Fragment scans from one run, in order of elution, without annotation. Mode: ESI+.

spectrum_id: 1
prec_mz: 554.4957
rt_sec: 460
mzs: [537.434, 538.437, 327.202, 177.113, 343.321, 344.327, 133.086, 299.293, 328.202, 309.187, 221.138, 255.267, 539.437, 265.160]
intensities: [100, 35, 31, 15, 11, 10, 9, 9, 8, 7, 6, 5, 5, 5]

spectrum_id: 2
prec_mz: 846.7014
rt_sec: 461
mzs: [173.153, 829.620, 117.091, 289.239, 337.106, 174.161, 231.197, 272.204, 765.515, 844.614, 281.202, 347.274, 389.230, 766.533]
intensities: [100, 79, 77, 77, 61, 60, 51, 51, 51, 51, 49, 47, 47, 46]

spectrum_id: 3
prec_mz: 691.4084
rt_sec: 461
mzs: [571.418, 572.425, 265.099, 193.047, 142.934, 337.100, 587.411, 590.439, 591.438, 283.113, 406.199, 195.053, 617.869, 523.900]
intensities: [100, 65, 46, 36, 33, 32, 28, 26, 22, 22, 22, 21, 21, 20]

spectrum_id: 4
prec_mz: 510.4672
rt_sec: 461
mzs: [493.411, 494.413, 283.175, 133.086, 343.324, 299.294, 177.113, 495.415, 284.177, 239.149, 255.267, 179.116, 405.363, 221.142]
intensities: [100, 35, 30, 19, 15, 10, 9, 6, 6, 5, 5, 4, 4, 4]

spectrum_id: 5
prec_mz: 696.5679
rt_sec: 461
mzs: [309.279, 679.499, 310.284, 680.499, 681.504, 221.135, 397.332, 177.110, 694.367, 361.962, 381.108, 95.087, 125.099, 229.167]
intensities: [100, 36, 32, 11, 9, 6, 6, 6, 5, 5, 5, 5, 5, 5]

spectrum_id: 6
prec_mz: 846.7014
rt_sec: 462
mzs: [173.155, 766.541, 115.115, 231.197, 117.090, 765.536, 535.366, 844.539, 843.642, 790.531, 103.079, 388.250, 197.096, 191.031]
intensities: [100, 73, 69, 61, 60, 58, 55, 50, 45, 44, 42, 42, 40, 39]

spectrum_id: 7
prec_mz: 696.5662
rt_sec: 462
mzs: [309.279, 679.499, 680.500, 310.286, 547.422, 221.136, 604.906, 94.978, 197.040, 109.102, 117.090, 133.094, 693.456, 273.262]
intensities: [100, 33, 23, 18, 9, 8, 6, 6, 6, 6, 6, 6, 6, 6]

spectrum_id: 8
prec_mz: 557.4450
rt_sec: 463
mzs: [548.897, 549.406, 355.067, 313.278, 371.103, 555.475, 373.092, 539.395, 223.058, 372.105, 224.063, 221.142, 380.362, 551.361]
intensities: [100, 90, 76, 47, 44, 35, 33, 32, 31, 28, 26, 24, 24, 24]

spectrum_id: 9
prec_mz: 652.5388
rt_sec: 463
mzs: [309.279, 337.104, 635.477, 636.477, 310.281, 338.106, 371.231, 292.268, 637.467, 141.113, 215.143, 485.385, 339.114, 365.136]
intensities: [100, 90, 44, 29, 20, 10, 8, 7, 7, 5, 5, 5, 5, 5]

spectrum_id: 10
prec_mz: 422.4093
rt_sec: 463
mzs: [405.358, 195.123, 406.360, 133.085, 177.112, 196.128, 299.290, 171.138, 151.097, 317.308, 343.314, 407.366, 127.146, 107.071]
intensities: [100, 42, 26, 22, 12, 7, 5, 4, 4, 4, 3, 3, 3, 3]

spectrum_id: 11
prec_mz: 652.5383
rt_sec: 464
mzs: [309.280, 337.103, 310.282, 635.472, 338.107, 339.113, 636.472, 227.128, 311.291, 109.099, 415.233, 485.394, 365.133, 615.411]
intensities: [100, 94, 34, 32, 23, 15, 12, 10, 8, 8, 7, 6, 6, 6]

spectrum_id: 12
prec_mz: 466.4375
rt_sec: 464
mzs: [449.385, 239.149, 450.386, 177.114, 299.299, 404.338, 221.135, 240.150, 127.153, 176.018, 255.232, 178.116, 189.085, 286.034]
intensities: [100, 47, 16, 13, 13, 12, 11, 10, 9, 9, 8, 8, 8, 8]

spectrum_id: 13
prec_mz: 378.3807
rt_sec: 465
mzs: [151.096, 361.331, 362.333, 152.099, 133.085, 299.296, 189.012, 211.242, 357.192, 179.110, 141.167, 116.991, 339.113, 134.089]
intensities: [100, 78, 18, 12, 10, 9, 7, 7, 7, 6, 4, 4, 4, 4]

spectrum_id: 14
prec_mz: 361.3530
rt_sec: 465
mzs: [163.075, 105.034, 164.079, 151.098, 133.087, 165.085, 339.221, 123.118, 169.198, 357.219, 134.090, 342.311, 171.120, 107.069]
intensities: [100, 36, 15, 9, 4, 4, 3, 3, 3, 3, 3, 3, 2, 2]

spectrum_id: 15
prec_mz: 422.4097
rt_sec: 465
mzs: [405.358, 195.123, 340.295, 406.358, 133.089, 339.290, 407.348, 177.111, 171.137, 181.103, 336.175, 201.128, 299.948, 375.330]
intensities: [100, 83, 42, 42, 21, 20, 17, 14, 14, 9, 9, 9, 9, 9]

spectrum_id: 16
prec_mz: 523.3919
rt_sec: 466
mzs: [521.345, 521.213, 309.273, 403.208, 485.253, 172.992, 315.275, 479.372, 209.163, 125.107, 241.213, 133.089, 139.075, 357.324]
intensities: [100, 53, 36, 35, 35, 34, 34, 32, 29, 28, 28, 27, 27, 27]

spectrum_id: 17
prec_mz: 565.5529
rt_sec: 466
mzs: [265.252, 283.262, 309.278, 247.243, 266.256, 529.495, 199.170, 547.507, 284.265, 547.413, 310.282, 563.350, 548.440, 121.099]
intensities: [100, 86, 57, 35, 27, 24, 17, 12, 12, 11, 9, 8, 8, 8]

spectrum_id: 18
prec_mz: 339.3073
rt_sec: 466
mzs: [337.105, 105.036, 223.137, 336.157, 109.063, 121.099, 123.116, 227.224, 141.984, 153.162, 185.010, 220.203, 337.163, 124.963]
intensities: [100, 6, 4, 3, 3, 3, 3, 3, 3, 3, 3, 3, 3, 3]

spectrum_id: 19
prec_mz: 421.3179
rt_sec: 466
mzs: [339.286, 365.316, 340.289, 383.325, 195.121, 419.282, 357.196, 111.082, 384.340, 111.120, 113.095, 361.327, 419.314, 133.088]
intensities: [100, 28, 21, 20, 19, 11, 10, 9, 9, 9, 9, 9, 9, 8]

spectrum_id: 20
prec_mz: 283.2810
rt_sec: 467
mzs: [247.243, 265.253, 135.117, 139.112, 163.148, 121.102, 167.144, 181.160, 125.096, 111.118, 153.125, 97.102, 191.179, 149.134]
intensities: [100, 80, 59, 50, 49, 48, 46, 44, 43, 39, 39, 38, 37, 36]

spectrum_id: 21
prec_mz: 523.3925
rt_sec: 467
mzs: [309.280, 521.348, 521.208, 211.089, 489.348, 310.281, 147.077, 479.391, 507.414, 228.139, 239.176, 185.117, 253.140, 133.085]
intensities: [100, 93, 33, 28, 25, 21, 21, 21, 21, 18, 17, 17, 17, 16]

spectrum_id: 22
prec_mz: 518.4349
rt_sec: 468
mzs: [245.138, 313.275, 227.128, 483.369, 314.278, 246.141, 484.374, 125.096, 243.123, 481.354, 228.130, 516.346, 485.372, 482.351]
intensities: [100, 91, 87, 70, 28, 20, 20, 17, 16, 14, 13, 11, 9, 9]

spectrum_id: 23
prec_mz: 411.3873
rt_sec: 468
mzs: [317.315, 396.416, 394.319, 369.219, 256.177, 356.314, 285.258, 297.255, 120.088, 142.076, 149.098, 160.124, 224.154, 378.410]
intensities: [100, 97, 85, 82, 72, 72, 69, 69, 64, 64, 62, 62, 62, 62]

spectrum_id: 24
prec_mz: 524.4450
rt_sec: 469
mzs: [283.169, 521.348, 479.399, 147.118, 522.354, 507.428, 521.219, 508.433, 522.236, 101.060, 150.138, 195.114, 286.276, 223.098]
intensities: [100, 93, 89, 83, 81, 74, 74, 67, 54, 48, 48, 46, 46, 43]

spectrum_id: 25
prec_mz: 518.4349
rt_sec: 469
mzs: [313.276, 227.129, 245.139, 483.368, 481.352, 243.124, 482.354, 314.275, 246.143, 97.098, 125.098, 228.130, 484.373, 499.362]
intensities: [100, 73, 63, 63, 59, 37, 31, 21, 16, 16, 14, 14, 13, 13]

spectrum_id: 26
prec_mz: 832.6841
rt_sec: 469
mzs: [816.612, 815.614, 521.340, 523.368, 133.087, 173.152, 221.141, 313.312, 522.350, 337.111, 829.645, 830.577, 269.720, 515.357]
intensities: [100, 98, 75, 50, 47, 44, 40, 37, 36, 35, 32, 30, 29, 29]

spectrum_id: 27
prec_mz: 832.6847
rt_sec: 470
mzs: [815.609, 523.357, 816.613, 133.086, 817.611, 177.113, 265.162, 221.138, 591.366, 222.140, 161.113, 266.168, 313.312, 353.215]
intensities: [100, 38, 37, 23, 20, 20, 18, 16, 15, 14, 12, 12, 11, 10]

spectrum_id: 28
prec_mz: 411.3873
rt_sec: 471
mzs: [394.337, 133.091, 141.066, 191.009, 381.347, 147.988, 215.140, 283.253, 121.099, 177.112, 145.098, 156.997, 190.021, 252.135]
intensities: [100, 65, 56, 56, 56, 54, 54, 54, 51, 51, 49, 49, 49, 49]

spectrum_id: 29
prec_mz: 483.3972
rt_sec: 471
mzs: [481.359, 107.087, 125.101, 435.361, 239.241, 436.382, 464.401, 209.160, 225.041, 442.361, 111.080, 123.117, 251.082, 357.237]
intensities: [100, 57, 52, 49, 43, 37, 35, 30, 29, 28, 27, 27, 24, 24]

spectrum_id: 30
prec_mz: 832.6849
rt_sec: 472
mzs: [815.610, 337.104, 386.794, 127.146, 105.070, 163.073, 405.314, 113.135, 131.083, 221.139, 250.149, 269.282, 447.254, 133.088]
intensities: [100, 73, 70, 61, 59, 59, 57, 55, 55, 55, 55, 55, 55, 52]

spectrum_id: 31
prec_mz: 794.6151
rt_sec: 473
mzs: [791.621, 790.613, 455.281, 365.133, 449.320, 347.256, 213.121, 141.137, 151.114, 223.178, 288.193, 459.309, 525.648, 97.065]
intensities: [100, 91, 82, 78, 73, 60, 56, 51, 51, 51, 51, 51, 51, 49]

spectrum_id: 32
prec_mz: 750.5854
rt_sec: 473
mzs: [746.585, 747.587, 365.135, 337.100, 730.558, 729.555, 269.723, 441.324, 748.601, 746.956, 287.158, 173.155, 338.104, 433.311]
intensities: [100, 65, 49, 34, 26, 22, 21, 21, 20, 18, 17, 15, 15, 15]

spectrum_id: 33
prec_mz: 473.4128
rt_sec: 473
mzs: [455.375, 313.272, 217.144, 456.381, 239.236, 457.373, 218.150, 471.376, 396.367, 107.088, 439.088, 143.105, 387.271, 133.102]
intensities: [100, 30, 29, 22, 10, 9, 8, 8, 6, 6, 5, 4, 4, 4]

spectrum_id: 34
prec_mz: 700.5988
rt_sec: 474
mzs: [683.529, 684.533, 133.087, 459.279, 177.113, 313.309, 685.529, 309.196, 265.166, 357.337, 163.078, 221.137, 353.218, 401.352]
intensities: [100, 41, 24, 14, 11, 11, 10, 10, 8, 8, 8, 7, 7, 6]

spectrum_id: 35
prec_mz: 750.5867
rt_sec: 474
mzs: [747.601, 746.578, 337.106, 550.319, 748.601, 747.475, 173.166, 233.178, 214.153, 107.966, 301.224, 568.427, 177.118, 419.221]
intensities: [100, 70, 51, 46, 46, 39, 38, 38, 36, 35, 35, 35, 33, 33]

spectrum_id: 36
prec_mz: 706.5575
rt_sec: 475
mzs: [365.136, 366.137, 702.565, 703.568, 367.136, 704.565, 703.446, 422.758, 402.697, 119.088, 163.075, 207.129, 225.116, 691.465]
intensities: [100, 34, 19, 13, 10, 9, 5, 5, 4, 4, 4, 4, 4, 4]

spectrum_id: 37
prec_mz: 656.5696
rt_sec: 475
mzs: [639.503, 640.509, 133.085, 177.114, 313.312, 415.251, 653.449, 357.338, 225.252, 641.513, 653.404, 269.298, 249.170, 265.163]
intensities: [100, 35, 20, 20, 19, 17, 11, 9, 8, 8, 8, 8, 8, 7]

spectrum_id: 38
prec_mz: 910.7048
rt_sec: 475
mzs: [906.686, 908.701, 481.372, 107.091, 393.322, 642.322, 473.249, 173.141, 254.198, 652.232, 296.029, 332.105, 350.037, 126.148]
intensities: [100, 61, 54, 47, 46, 46, 44, 42, 42, 42, 40, 40, 40, 39]

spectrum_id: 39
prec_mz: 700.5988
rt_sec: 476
mzs: [683.531, 177.111, 357.335, 133.085, 684.530, 163.078, 337.105, 343.153, 169.198, 265.167, 685.540, 338.108, 495.264, 542.441]
intensities: [100, 51, 29, 28, 26, 20, 20, 20, 19, 18, 18, 17, 16, 16]

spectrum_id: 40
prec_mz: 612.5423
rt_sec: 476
mzs: [595.477, 596.484, 313.309, 177.112, 133.084, 371.229, 221.133, 225.259, 117.093, 283.176, 357.335, 314.308, 353.216, 372.233]
intensities: [100, 42, 17, 17, 13, 12, 11, 10, 9, 8, 8, 7, 7, 7]

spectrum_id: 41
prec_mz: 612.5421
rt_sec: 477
mzs: [595.478, 596.481, 371.228, 313.310, 177.113, 133.086, 357.336, 597.485, 221.140, 265.165, 327.203, 269.280, 314.313, 353.219]
intensities: [100, 36, 17, 16, 15, 12, 9, 8, 7, 3, 3, 3, 3, 3]

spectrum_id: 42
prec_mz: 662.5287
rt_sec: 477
mzs: [309.280, 217.090, 173.097, 131.072, 407.314, 447.225, 545.381, 660.527, 213.121, 463.362, 659.350, 175.138, 191.182, 215.126]
intensities: [100, 79, 74, 71, 71, 71, 71, 71, 68, 68, 68, 65, 65, 62]

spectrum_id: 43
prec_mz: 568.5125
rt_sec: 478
mzs: [551.452, 552.455, 327.202, 177.112, 313.310, 553.456, 133.086, 221.139, 357.336, 265.164, 309.192, 269.285, 554.458, 178.116]
intensities: [100, 48, 21, 11, 10, 8, 7, 6, 6, 3, 3, 3, 3, 2]

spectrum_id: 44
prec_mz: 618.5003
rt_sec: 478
mzs: [615.512, 327.178, 121.066, 313.225, 616.211, 225.158, 341.229, 135.093, 281.246, 378.298, 553.441, 180.117, 189.008, 317.179]
intensities: [100, 71, 67, 64, 57, 55, 55, 52, 52, 52, 52, 50, 50, 50]

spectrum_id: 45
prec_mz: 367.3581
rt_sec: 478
mzs: [365.136, 145.100, 159.118, 255.212, 107.085, 173.132, 247.242, 95.086, 105.072, 199.145, 131.084, 273.257, 130.075, 157.100]
intensities: [100, 14, 9, 5, 5, 5, 5, 4, 4, 4, 4, 4, 4, 4]

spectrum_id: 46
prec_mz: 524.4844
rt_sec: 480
mzs: [507.427, 508.430, 283.176, 133.086, 177.112, 313.310, 357.335, 509.431, 284.178, 221.139]
intensities: [100, 26, 15, 11, 8, 7, 5, 5, 3, 2]

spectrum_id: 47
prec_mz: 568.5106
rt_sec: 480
mzs: [551.451, 552.455, 313.308, 327.202, 177.112, 133.086, 357.337, 221.134, 553.460, 328.206, 358.343, 265.166, 239.149, 270.291]
intensities: [100, 35, 20, 17, 17, 17, 16, 13, 12, 8, 7, 6, 6, 5]

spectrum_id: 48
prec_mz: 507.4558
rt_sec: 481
mzs: [177.112, 283.175, 133.086, 269.284, 357.340, 313.310, 284.181, 265.168, 127.145, 117.089, 134.093, 155.181, 419.372, 195.123]
intensities: [100, 84, 77, 47, 29, 29, 25, 23, 18, 17, 17, 15, 14, 12]

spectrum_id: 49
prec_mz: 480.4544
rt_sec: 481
mzs: [463.400, 239.149, 464.402, 133.085, 177.111, 465.406, 313.310, 240.151, 357.339, 269.284, 419.371, 225.258, 195.122, 125.132]
intensities: [100, 28, 22, 16, 8, 7, 7, 5, 5, 3, 3, 2, 2, 2]

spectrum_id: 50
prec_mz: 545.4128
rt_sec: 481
mzs: [298.266, 264.174, 195.044, 199.136, 239.147, 366.134, 201.023, 271.159, 485.279, 295.188, 542.350, 189.158, 252.164, 137.136]
intensities: [100, 85, 82, 79, 73, 73, 70, 70, 70, 67, 67, 64, 64, 61]

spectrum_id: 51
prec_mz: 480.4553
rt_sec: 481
mzs: [463.400, 464.403, 239.149, 133.086, 177.112, 313.309, 465.404, 357.336]
intensities: [100, 21, 19, 11, 6, 5, 4, 3]

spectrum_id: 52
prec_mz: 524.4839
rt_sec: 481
mzs: [507.427, 508.430, 283.175, 133.086, 177.112, 313.312, 509.428, 357.337, 221.141, 239.148, 284.180, 419.369, 463.397, 225.258]
intensities: [100, 25, 17, 14, 11, 9, 7, 5, 4, 4, 4, 3, 3, 3]

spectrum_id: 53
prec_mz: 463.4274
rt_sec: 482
mzs: [239.148, 133.087, 177.111, 313.309, 240.151, 134.092, 221.139, 375.356, 269.284, 225.260, 97.100, 420.372, 419.376, 151.096]
intensities: [100, 98, 39, 31, 22, 16, 15, 14, 13, 13, 11, 11, 10, 8]

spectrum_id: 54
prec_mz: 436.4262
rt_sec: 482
mzs: [419.374, 195.123, 420.376, 133.086, 177.112, 313.310, 421.379, 196.125, 375.352, 269.281, 314.314, 151.097, 225.258]
intensities: [100, 34, 30, 14, 9, 5, 4, 4, 3, 3, 3, 2, 2]

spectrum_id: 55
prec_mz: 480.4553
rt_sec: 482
mzs: [463.400, 464.404, 239.149, 133.086, 177.112, 313.310, 465.404, 221.138, 357.336, 240.150, 195.123, 134.089]
intensities: [100, 30, 26, 15, 13, 8, 5, 5, 5, 3, 3, 2]

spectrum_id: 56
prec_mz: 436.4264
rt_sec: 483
mzs: [419.374, 195.123, 420.377, 133.086, 177.112, 313.310, 421.381, 151.097, 196.126, 225.259, 127.150]
intensities: [100, 36, 26, 10, 9, 5, 3, 3, 3, 2, 2]

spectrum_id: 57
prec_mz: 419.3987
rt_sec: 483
mzs: [195.123, 133.086, 177.113, 151.095, 196.125, 155.177, 127.148, 313.303, 141.164, 225.257, 113.130, 357.336, 375.346, 314.313]
intensities: [100, 44, 24, 13, 11, 9, 8, 8, 7, 7, 7, 6, 6, 6]

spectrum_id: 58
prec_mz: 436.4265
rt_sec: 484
mzs: [419.373, 195.123, 420.376, 133.087, 177.112, 313.308, 421.380, 225.258, 196.127, 107.071, 269.284]
intensities: [100, 36, 25, 14, 11, 4, 4, 3, 2, 2, 2]

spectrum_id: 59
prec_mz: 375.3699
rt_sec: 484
mzs: [151.096, 133.084, 155.180, 107.073, 141.163, 152.100, 229.089, 111.112, 257.221, 99.117, 147.118, 228.178, 373.324, 129.875]
intensities: [100, 30, 20, 13, 12, 10, 7, 7, 7, 7, 6, 6, 6, 6]

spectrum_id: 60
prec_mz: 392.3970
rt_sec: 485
mzs: [151.096, 375.347, 133.087, 376.349, 152.099, 313.307, 141.163, 225.258, 155.179, 153.105, 107.070, 377.353, 127.147, 195.125]
intensities: [100, 90, 38, 24, 8, 7, 6, 5, 5, 5, 4, 3, 3, 3]

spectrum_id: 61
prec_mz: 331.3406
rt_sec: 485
mzs: [149.060, 105.034, 107.070, 141.161, 106.034, 89.059, 105.963, 311.268, 329.274, 150.066, 236.882, 329.204]
intensities: [100, 31, 18, 9, 8, 7, 7, 7, 6, 6, 6, 6]

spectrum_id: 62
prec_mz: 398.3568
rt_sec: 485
mzs: [159.114, 109.105, 174.129, 211.201, 233.187, 231.188, 312.237, 383.252, 105.035, 396.374, 199.153, 217.201, 229.089, 383.327]
intensities: [100, 86, 77, 77, 77, 63, 60, 60, 57, 57, 54, 54, 54, 49]

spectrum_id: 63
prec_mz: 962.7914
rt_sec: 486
mzs: [173.152, 289.240, 945.705, 231.197, 159.139, 115.111, 233.175, 946.698, 405.336, 529.282, 505.360, 141.106, 145.102, 285.170]
intensities: [100, 27, 26, 20, 19, 16, 16, 16, 14, 13, 12, 11, 11, 11]

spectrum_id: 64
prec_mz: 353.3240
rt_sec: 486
mzs: [351.212, 313.295, 331.300, 312.334, 277.169, 311.286, 117.072, 333.323, 123.043, 139.996, 149.092, 296.282, 312.307, 347.827]
intensities: [100, 95, 90, 72, 67, 62, 60, 60, 57, 57, 55, 55, 52, 52]

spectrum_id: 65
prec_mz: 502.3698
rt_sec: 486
mzs: [405.356, 406.363, 459.321, 499.370, 460.335, 422.375, 133.086, 465.357, 227.129, 195.122, 209.116, 365.132, 500.374, 275.084]
intensities: [100, 18, 16, 14, 12, 11, 9, 7, 6, 6, 5, 5, 5, 5]

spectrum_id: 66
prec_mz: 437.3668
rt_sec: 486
mzs: [419.372, 95.085, 185.130, 185.093, 107.084, 173.130, 195.117, 197.130, 143.083, 105.066, 187.148, 420.380, 174.134, 157.098]
intensities: [100, 62, 55, 52, 50, 50, 46, 45, 44, 42, 42, 41, 38, 36]

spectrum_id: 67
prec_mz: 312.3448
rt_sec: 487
mzs: [149.060, 105.034, 102.092, 298.305, 111.116, 211.109, 231.173, 291.205, 310.309, 205.168, 250.172, 262.133, 150.068, 271.158]
intensities: [100, 68, 21, 21, 20, 20, 20, 20, 20, 19, 18, 18, 17, 17]

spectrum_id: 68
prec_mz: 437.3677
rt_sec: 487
mzs: [119.087, 199.118, 195.124, 185.132, 197.127, 281.191, 213.125, 89.971, 217.201, 171.115, 107.083, 133.103, 153.022, 165.067]
intensities: [100, 62, 58, 54, 54, 51, 45, 38, 38, 35, 34, 34, 34, 34]

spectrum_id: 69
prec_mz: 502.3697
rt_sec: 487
mzs: [405.358, 406.361, 459.318, 209.119, 465.359, 484.366, 499.363, 195.120, 483.366, 460.326, 167.107, 407.362, 227.128, 422.387]
intensities: [100, 43, 31, 21, 19, 17, 17, 16, 15, 13, 12, 11, 11, 10]

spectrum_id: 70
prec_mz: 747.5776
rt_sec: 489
mzs: [744.569, 312.293, 745.572, 173.151, 143.073, 745.526, 743.566, 744.062, 117.093, 261.715, 309.283, 337.093, 295.260, 203.160]
intensities: [100, 77, 77, 70, 67, 58, 53, 53, 52, 50, 48, 48, 47, 43]

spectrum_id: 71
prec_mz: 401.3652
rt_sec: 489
mzs: [291.269, 292.271, 131.086, 157.100, 107.085, 119.083, 133.100, 399.308, 249.192, 211.169, 136.123, 137.139, 383.329, 151.046]
intensities: [100, 69, 56, 56, 46, 39, 35, 33, 28, 27, 25, 25, 25, 24]

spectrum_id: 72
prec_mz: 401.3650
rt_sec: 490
mzs: [381.354, 382.348, 399.361, 399.307, 365.323, 291.270, 399.102, 399.248, 119.084, 233.230, 95.085, 97.065, 153.120, 284.218]
intensities: [100, 85, 74, 71, 47, 44, 42, 38, 36, 36, 35, 35, 35, 35]

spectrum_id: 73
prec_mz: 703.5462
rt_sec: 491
mzs: [365.136, 366.141, 133.089, 163.075, 312.303, 701.492, 397.218, 437.216, 311.291, 337.106, 700.508, 701.435, 700.608, 360.174]
intensities: [100, 23, 12, 10, 10, 9, 9, 9, 9, 9, 8, 8, 8, 8]

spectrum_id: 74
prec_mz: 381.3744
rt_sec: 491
mzs: [145.101, 133.102, 159.119, 199.147, 147.115, 157.102, 143.086, 149.134, 105.073, 255.206, 111.117, 213.162, 233.227, 123.117]
intensities: [100, 86, 83, 68, 63, 56, 50, 48, 47, 42, 38, 38, 38, 37]

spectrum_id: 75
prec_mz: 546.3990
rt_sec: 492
mzs: [449.383, 466.411, 467.408, 239.149, 450.388, 133.086, 471.365, 465.380, 240.149, 185.128, 305.084, 512.432, 152.079, 199.134]
intensities: [100, 48, 20, 18, 18, 17, 16, 12, 9, 8, 8, 7, 7, 7]

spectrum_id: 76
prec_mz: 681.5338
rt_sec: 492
mzs: [365.136, 337.104, 366.138, 338.111, 679.445, 177.112, 339.109, 666.456, 133.084, 367.144, 599.494, 665.463, 365.093, 243.097]
intensities: [100, 50, 27, 11, 8, 6, 6, 6, 5, 5, 5, 4, 4, 4]

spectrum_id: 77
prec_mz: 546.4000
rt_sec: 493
mzs: [449.383, 466.409, 450.388, 467.410, 239.151, 299.286, 207.107, 471.364, 509.389, 240.149, 335.217, 151.075, 181.119, 393.304]
intensities: [100, 42, 27, 21, 11, 9, 7, 7, 7, 6, 6, 6, 6, 6]

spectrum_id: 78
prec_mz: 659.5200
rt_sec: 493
mzs: [467.369, 657.484, 656.486, 573.310, 353.224, 333.193, 397.392, 483.369, 503.345, 656.611, 109.065, 189.131, 451.337, 651.966]
intensities: [100, 93, 84, 81, 70, 67, 65, 65, 60, 60, 58, 58, 58, 58]

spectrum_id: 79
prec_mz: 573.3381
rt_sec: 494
mzs: [571.418, 142.938, 145.068, 361.268, 469.354, 494.430, 453.355, 301.176, 454.351, 509.349, 131.004, 362.125, 365.140, 498.087]
intensities: [100, 57, 41, 40, 35, 33, 32, 29, 29, 28, 27, 27, 27, 27]

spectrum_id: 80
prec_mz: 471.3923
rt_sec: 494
mzs: [469.362, 195.136, 211.133, 469.421, 112.124, 402.908, 239.244, 453.385, 143.083, 175.109, 432.882, 115.051, 159.112, 193.119]
intensities: [100, 82, 79, 71, 66, 66, 61, 61, 58, 58, 58, 55, 55, 55]

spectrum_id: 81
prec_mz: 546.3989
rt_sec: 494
mzs: [449.383, 450.386, 466.409, 467.412, 239.148, 133.085, 451.395, 326.226, 291.134, 299.291, 452.399, 195.130, 221.134, 428.410]
intensities: [100, 32, 30, 23, 15, 9, 8, 7, 6, 6, 6, 5, 5, 5]

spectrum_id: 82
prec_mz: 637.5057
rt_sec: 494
mzs: [559.417, 515.395, 635.445, 629.465, 628.955, 133.086, 555.466, 117.098, 631.423, 111.076, 356.712, 322.241, 560.420, 146.093]
intensities: [100, 51, 45, 42, 39, 37, 35, 33, 31, 30, 30, 29, 29, 28]

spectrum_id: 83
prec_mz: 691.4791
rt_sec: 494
mzs: [653.458, 416.231, 415.230, 471.363, 227.126, 689.440, 689.481, 398.228, 483.360, 484.367, 125.095, 397.227, 245.141, 654.461]
intensities: [100, 80, 77, 75, 73, 73, 73, 69, 68, 62, 59, 59, 58, 58]

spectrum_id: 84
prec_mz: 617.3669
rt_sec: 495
mzs: [606.937, 609.415, 607.441, 133.087, 615.459, 609.916, 221.135, 497.377, 341.346, 142.937, 472.290, 243.118, 239.087, 513.368]
intensities: [100, 85, 78, 72, 58, 57, 46, 46, 40, 39, 37, 35, 34, 31]

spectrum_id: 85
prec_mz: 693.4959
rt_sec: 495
mzs: [691.437, 691.496, 691.511, 484.371, 485.370, 416.231, 227.128, 690.508, 417.237, 125.095, 486.371, 397.227, 471.364, 415.237]
intensities: [100, 57, 52, 47, 43, 41, 39, 38, 37, 35, 33, 32, 31, 29]

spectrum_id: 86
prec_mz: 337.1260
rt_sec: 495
mzs: [298.309, 299.311, 198.144, 165.901, 127.997, 204.992, 233.959, 334.203]
intensities: [100, 30, 20, 18, 17, 17, 17, 17]

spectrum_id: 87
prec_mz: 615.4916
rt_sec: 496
mzs: [607.439, 606.935, 497.384, 612.425, 612.477, 170.122, 123.039, 127.146, 101.058, 133.088, 175.149, 253.302, 275.134, 280.210]
intensities: [100, 82, 77, 77, 72, 67, 64, 64, 62, 62, 62, 62, 62, 62]

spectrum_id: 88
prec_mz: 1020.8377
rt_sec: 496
mzs: [173.154, 347.280, 115.113, 177.112, 231.195, 405.332, 117.092, 366.127, 581.438, 141.113, 165.075, 289.237, 307.258, 573.280]
intensities: [100, 98, 83, 63, 54, 54, 50, 50, 50, 46, 46, 46, 46, 46]

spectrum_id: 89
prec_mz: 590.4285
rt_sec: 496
mzs: [510.438, 493.409, 511.442, 585.428, 584.925, 221.141, 458.793, 494.409, 177.112, 353.215, 495.436, 431.357, 283.174, 495.405]
intensities: [100, 79, 41, 31, 30, 18, 17, 16, 13, 12, 11, 11, 11, 10]

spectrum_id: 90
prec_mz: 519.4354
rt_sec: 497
mzs: [510.891, 173.154, 513.370, 511.888, 511.393, 513.878, 516.391, 243.175, 117.089, 115.112, 514.376, 301.214, 311.297, 514.874]
intensities: [100, 45, 39, 32, 28, 21, 20, 15, 13, 13, 13, 12, 12, 12]

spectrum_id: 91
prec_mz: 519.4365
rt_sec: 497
mzs: [510.891, 513.374, 511.898, 173.154, 511.392, 513.875, 115.110, 117.092, 298.742, 231.197, 269.721, 214.154, 371.246, 241.196]
intensities: [100, 44, 37, 35, 34, 19, 18, 15, 14, 13, 13, 11, 11, 10]

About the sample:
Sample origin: Homo sapiens
Instrument: maXis
Run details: material: skin swab
Dataset: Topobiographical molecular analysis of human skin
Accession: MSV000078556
